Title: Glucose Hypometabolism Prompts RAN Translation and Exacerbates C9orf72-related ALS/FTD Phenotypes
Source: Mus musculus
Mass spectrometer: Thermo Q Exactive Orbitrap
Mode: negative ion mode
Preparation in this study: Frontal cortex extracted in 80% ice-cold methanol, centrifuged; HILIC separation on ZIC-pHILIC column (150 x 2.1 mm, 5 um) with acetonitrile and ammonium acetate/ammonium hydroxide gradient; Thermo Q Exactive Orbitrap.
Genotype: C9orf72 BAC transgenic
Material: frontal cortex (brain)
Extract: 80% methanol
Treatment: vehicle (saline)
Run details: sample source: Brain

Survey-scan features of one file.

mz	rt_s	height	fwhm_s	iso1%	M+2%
282.944	698	2.1e5	8	-	-
147.030	699	2.4e6	29	5	2
129.019	699	1.8e6	31	-	-
188.962	699	1.5e6	8	-	-
266.940	699	1.4e6	8	-	-
112.051	699	9.2e5	62	6	-
78.959	699	5.1e5	10	-	-
207.014	699	2.6e5	27	-	-
209.030	700	8.0e5	33	7	-
165.019	700	7.3e5	16	11	-
361.007	700	3.8e5	11	13	-
305.995	700	2.9e5	21	-	-
273.038	702	5.4e6	11	7	2
449.070	702	2.0e5	11	-	-
155.002	703	2.2e6	22	-	-
231.062	703	1.5e6	10	10	-
188.056	705	1.5e7	10	8	1
364.088	705	2.6e5	10	18	-
144.066	705	2.5e5	14	-	-
261.072	707	7.9e5	11	11	3
88.004	707	5.8e5	16	-	-
170.046	707	2.6e5	12	8	-
320.075	708	2.7e5	11	-	-
140.012	709	1.6e7	13	-	-
281.031	709	9.5e5	11	7	-
78.959	709	7.3e5	14	-	-
222.015	709	3.4e5	16	-	-
145.050	709	2.7e5	22	-	-
217.989	710	2.4e5	13	-	-
161.045	712	4.7e6	9	7	1
382.100	713	5.2e5	9	17	-
204.051	713	4.1e5	9	9	-
300.049	713	2.3e5	19	-	-
130.087	714	6.6e5	15	9	-
89.024	715	4.0e6	17	-	-
229.011	715	3.8e6	11	5	2
171.006	715	1.6e6	9	4	-
156.030	715	2.6e5	39	-	-
120.038	715	2.3e5	34	-	-
346.054	718	3.2e5	10	13	-
88.004	722	5.6e5	7	-	-
558.063	722	5.1e5	12	18	-
404.059	722	2.8e5	11	-	-
174.047	723	6.2e6	11	-	-
174.046	723	3.1e6	9	-	-
174.051	723	1.4e6	12	-	-
174.041	725	4.4e8	13	7	1
130.051	725	8.2e6	10	6	1
156.030	725	2.2e6	12	8	-
349.089	725	2.1e6	15	14	4
175.038	725	2.0e6	12	-	-
115.003	725	1.0e6	15	8	-
112.040	725	8.0e5	15	4	-
114.019	726	3.7e6	13	5	-
371.071	726	1.6e6	12	12	2
88.040	726	7.9e5	16	-	-
256.044	726	4.2e5	16	6	-
190.014	726	2.5e5	36	-	-
130.051	728	8.1e6	11	6	-
174.102	728	1.4e6	13	9	-
323.028	728	6.5e5	12	14	-
173.727	728	2.8e5	12	-	-
174.357	728	2.6e5	7	-	-
174.049	729	3.5e6	12	-	-
112.999	730	2.7e5	247	-	-
111.020	731	2.8e5	7	-	-
128.035	733	4.1e6	324	-	-
426.022	733	1.2e6	12	-	-
130.087	734	6.5e5	20	-	-
119.035	735	5.8e6	329	5	-
155.002	735	1.9e6	29	-	-
445.053	735	9.1e5	11	14	3
333.059	735	3.9e5	10	11	-
131.035	735	3.1e5	59	-	-
344.038	736	2.1e5	10	11	-
607.077	738	2.6e5	13	-	-
116.072	739	4.2e5	25	-	-
99.006	739	2.9e5	62	-	-
129.019	740	8.2e5	20	-	-
124.040	740	3.8e5	14	-	-
172.958	740	2.4e5	19	-	-
347.039	741	1.8e6	10	10	2
191.020	741	1.4e6	29	7	-
209.030	741	4.4e5	19	7	-
96.969	743	2.4e6	4	-	-
606.074	743	1.4e6	13	-	-
114.020	743	6.2e5	10	-	-
111.020	743	2.8e5	115	-	-
130.087	744	6.7e5	13	-	-
116.072	744	4.6e5	49	6	-
112.986	744	3.6e5	48	-	-
331.984	744	2.6e5	5	-	-
404.060	744	2.4e5	8	16	-
78.959	745	5.3e5	4	-	-
445.017	745	2.7e5	10	-	-
272.018	746	6.6e5	10	7	-
229.011	748	2.4e6	12	5	2
326.988	748	1.7e6	10	6	2
224.023	748	4.2e5	10	6	-
288.996	748	2.8e5	15	-	-
322.044	749	2.9e5	13	12	-
196.895	749	2.8e5	22	-	-
424.965	749	2.1e5	10	-	-
96.969	750	2.7e7	10	0	1
194.946	750	2.0e7	13	0	2
292.923	750	6.4e6	13	1	3
176.936	750	5.9e6	13	-	-
89.024	750	3.6e6	27	-	-
78.959	750	1.3e6	6	-	-
390.900	750	8.0e5	12	-	-
130.087	750	6.7e5	160	-	-
101.024	750	6.7e5	20	-	-
512.822	750	6.4e5	13	6	5
412.882	750	3.3e5	22	-	-
216.928	750	3.3e5	38	-	-
156.991	750	3.1e5	33	-	-
414.846	750	2.9e5	19	-	-
610.799	750	2.6e5	12	-	-
132.946	750	2.2e5	14	-	-
252.018	750	2.1e5	13	-	-
488.877	750	2.0e5	10	-	-
178.972	752	6.2e5	30	-	-
117.019	753	5.9e6	12	5	1
314.905	753	2.8e5	33	-	-
112.999	753	2.5e5	316	-	-
96.966	753	2.1e5	10	-	-
147.030	754	6.1e6	12	5	1
129.019	755	9.9e5	17	5	-
259.022	755	5.8e5	17	7	-
245.006	755	2.8e5	12	-	-
356.999	755	2.8e5	16	8	-
96.969	757	2.0e7	12	-	-
560.140	758	3.2e5	13	19	-
334.879	763	7.5e5	30	-	-
394.846	765	2.4e5	20	-	-
387.010	767	2.2e5	13	10	-
289.033	769	6.1e5	13	8	-
135.030	774	1.8e6	43	-	-
254.913	774	1.7e6	25	-	-
314.880	774	8.3e5	21	-	-
425.080	775	2.1e5	13	15	8
103.004	778	1.0e6	21	3	-
174.947	779	1.2e6	22	-	-
252.924	779	8.4e5	16	-	-
330.901	779	4.4e5	14	14	7
234.914	779	4.2e5	16	-	-
312.891	779	3.8e5	14	-	-
145.014	782	8.2e5	10	6	-
101.024	782	6.9e5	301	6	-
338.988	782	2.2e5	10	9	-
241.012	783	4.3e5	10	7	-
133.008	788	3.5e5	11	-	-
112.052	789	6.6e5	40	-	-
362.050	791	2.9e6	14	11	2
155.002	791	1.7e6	174	-	-
133.014	793	8.1e7	13	5	1
275.021	793	1.7e6	9	7	2
308.992	793	4.8e5	8	10	-
274.025	793	3.6e5	9	-	-
386.969	793	3.4e5	8	-	-
230.991	793	2.4e5	17	-	-
71.014	793	2.3e5	9	-	-
116.072	796	4.4e5	140	-	-
316.954	796	2.7e5	20	-	-
133.055	796	2.6e5	13	-	-
112.052	797	6.4e5	60	-	-
565.047	798	1.4e6	14	19	5
314.965	798	1.3e6	24	11	6
392.942	798	3.3e5	24	19	-
313.969	800	2.9e5	24	-	-
236.988	801	8.5e5	28	3	4
115.004	805	6.7e6	21	4	1
71.014	805	3.3e5	14	-	-
147.030	806	3.9e5	55	-	-
89.024	807	3.5e6	8	-	-
88.004	809	5.4e5	19	-	-
275.088	810	2.8e6	12	11	2
174.947	811	1.0e6	42	-	-
89.024	813	3.0e6	7	-	-
330.901	813	4.1e5	40	-	-
165.019	813	2.2e5	21	10	-
259.022	817	1.7e6	12	7	2
312.891	817	3.5e5	40	-	-
337.000	817	3.0e5	12	8	-
207.014	823	1.1e6	22	7	2
388.966	823	2.4e5	20	13	-
135.030	825	3.1e6	32	4	-
611.144	825	7.7e5	13	27	10
305.069	825	2.7e5	12	27	-
247.057	827	3.3e5	12	9	4
152.986	827	2.6e5	16	-	-
89.024	830	3.2e6	23	-	-
88.004	830	5.1e5	24	-	-
252.924	833	9.5e5	40	-	-
234.914	833	4.3e5	40	-	-
154.975	837	2.7e5	11	-	-
195.992	839	4.7e5	11	5	5
236.023	841	1.2e6	9	8	5
89.024	843	3.3e6	9	-	-
124.040	843	3.7e5	58	-	-
88.004	846	5.5e5	55	-	-
124.040	847	3.9e5	8	-	-
303.083	851	2.0e7	17	12	2
285.073	851	3.8e6	17	12	2
89.024	851	3.2e6	9	-	-
607.174	851	2.9e6	11	24	6
401.060	851	1.6e6	15	12	4
325.065	851	3.4e5	14	13	-
112.986	853	2.8e5	69	-	-
205.035	855	3.4e5	33	-	-
112.052	856	5.9e5	64	-	-
353.004	856	3.0e5	13	9	-
89.024	860	3.2e6	20	-	-
261.073	860	5.7e5	12	10	3
115.040	861	2.0e5	104	8	-
88.988	864	9.6e5	7	-	-
289.068	864	8.4e5	11	10	2
247.057	864	4.7e5	12	11	3
271.057	864	2.5e5	11	12	-
262.953	866	4.1e5	15	-	-
88.988	868	1.1e6	11	2	-
288.950	869	3.1e5	15	-	-
210.972	869	2.4e5	15	-	-
96.960	872	2.6e6	7	-	-
442.017	872	2.3e5	20	-	-
401.050	873	4.3e5	12	13	5
348.902	876	7.1e5	13	16	13
252.915	876	5.0e5	12	-	-
174.937	876	3.9e5	11	-	-
270.925	877	1.7e6	15	-	-
194.906	884	2.4e5	102	-	-
252.924	889	4.5e5	23	-	-
138.971	893	3.5e6	12	2	4
89.024	893	3.2e6	5	-	-
89.024	896	3.0e6	8	-	-
306.076	897	5.4e5	27	11	-
172.958	900	9.3e5	46	-	-
145.098	901	8.7e5	20	8	-
319.063	901	2.9e5	15	10	7
124.040	904	3.8e5	57	-	-
173.009	909	5.5e6	13	7	1
129.019	909	1.9e6	16	6	1
111.009	913	1.3e6	39	6	-
130.087	914	5.9e5	10	-	-
89.024	917	3.1e6	9	-	-
96.969	917	6.7e5	8	-	-
191.020	918	3.2e7	42	7	1
372.970	920	1.1e6	31	14	6
294.993	920	6.3e5	42	6	4
371.974	920	2.7e5	32	-	-
191.010	921	2.2e5	23	7	-
88.004	922	5.4e5	61	-	-
175.025	922	3.1e5	18	6	-
111.020	922	2.7e5	208	-	-
205.035	923	5.6e5	14	10	-
96.969	925	6.2e5	8	-	-
130.087	929	5.5e5	14	-	-
96.970	930	6.2e5	127	-	-
230.529	933	8.9e5	13	15	-
173.104	934	1.0e6	21	7	-
462.067	934	3.2e5	14	19	4
308.507	935	2.2e5	14	32	-
89.024	939	3.2e6	10	-	-
89.024	946	2.8e6	8	-	-
116.072	949	4.2e5	123	-	-
155.002	951	1.6e6	127	-	-
147.030	951	3.4e5	207	-	-
130.087	952	6.1e5	120	-	-
88.004	955	5.2e5	7	-	-
89.024	956	3.3e6	7	-	-
89.024	960	3.2e6	9	-	-
88.004	968	5.1e5	12	-	-
177.040	972	1.9e6	524	7	-
129.019	974	1.1e6	18	6	-
173.009	974	5.6e5	14	7	-
88.004	974	4.8e5	5	-	-
121.031	974	3.1e5	295	-	-
75.009	974	2.9e5	324	-	-
94.980	974	2.7e5	138	-	-
208.934	974	2.3e5	119	-	-
89.024	975	3.4e6	9	-	-
89.024	979	3.1e6	10	-	-
88.004	980	4.9e5	5	-	-
89.024	982	3.1e6	11	-	-
89.024	997	3.3e6	16	-	-
88.004	997	5.1e5	19	-	-
232.924	999	2.6e5	107	-	-
89.024	1010	3.2e6	10	-	-
88.004	1013	5.3e5	15	-	-
232.979	1013	5.2e5	120	-	-
172.958	1019	1.8e6	123	-	-
235.953	1019	3.7e5	92	-	-
116.035	1019	3.0e5	315	-	-
99.006	1023	5.5e5	138	3	-
89.024	1024	3.5e6	12	-	-
179.014	1032	7.0e5	142	-	-
209.009	1034	2.3e5	15	11	-
89.024	1035	3.4e6	10	-	-
88.004	1035	5.2e5	11	-	-
89.024	1043	3.2e6	11	-	-
129.019	1047	3.1e5	12	-	-
88.004	1049	5.3e5	16	-	-
194.906	1051	9.8e5	78	-	-
272.883	1051	2.6e5	80	-	-
141.017	1053	4.2e6	127	-	-
221.025	1053	9.3e5	136	6	-
124.040	1053	4.3e5	140	-	-
320.062	1053	2.4e5	7	13	-
